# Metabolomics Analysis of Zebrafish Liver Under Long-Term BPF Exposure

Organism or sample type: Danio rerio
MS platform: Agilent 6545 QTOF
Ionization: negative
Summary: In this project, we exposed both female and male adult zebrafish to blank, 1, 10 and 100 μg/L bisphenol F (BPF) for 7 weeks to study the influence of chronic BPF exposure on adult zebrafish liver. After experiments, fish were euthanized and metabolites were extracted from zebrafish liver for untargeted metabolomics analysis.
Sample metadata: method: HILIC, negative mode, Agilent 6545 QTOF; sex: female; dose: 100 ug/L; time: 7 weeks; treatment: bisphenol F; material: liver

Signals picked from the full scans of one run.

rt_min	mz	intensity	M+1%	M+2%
4.81	286.9	8.1e2	-	-
4.81	113.0	4.1e2	-	-
4.82	173.1	2.6e3	21	24
4.82	212.1	7.6e2	-	-
4.82	133.0	7.1e2	-	-
4.82	330.9	6.7e2	-	-
4.82	92.9	5.5e2	-	-
4.84	208.9	6.1e3	11	-
4.84	227.0	3.2e3	-	-
4.84	210.9	2.7e3	-	-
4.84	132.0	1.5e3	-	-
4.84	256.1	7.7e2	-	-
4.84	197.8	6.5e2	-	-
4.84	312.9	6.0e2	-	-
4.86	97.0	1.7e4	-	-
4.86	99.0	5.7e3	-	-
4.86	134.9	1.1e3	-	-
4.86	229.0	1.1e3	-	-
4.86	246.1	1.1e3	-	-
4.86	212.1	9.3e2	-	-
4.86	131.0	7.0e2	-	-
4.86	195.8	5.6e2	-	-
4.86	288.9	4.0e2	-	-
4.87	173.0	1.0e4	5	-
4.87	133.0	1.2e3	-	-
4.87	132.9	8.7e2	-	-
4.87	134.9	8.2e2	-	-
4.87	136.9	4.7e2	-	-
4.89	149.0	1.1e3	-	-
4.92	116.1	5.4e3	7	-
4.92	125.9	5.0e2	-	-
4.94	123.9	7.7e2	-	-
4.94	163.0	4.9e2	-	-
4.96	215.0	6.5e2	-	-
4.97	135.0	5.6e3	-	-
4.97	129.0	1.6e3	-	-
4.99	114.1	6.6e3	-	-
5.01	191.0	1.9e3	-	-
5.01	282.1	9.9e2	-	-
5.02	220.1	7.7e2	-	-
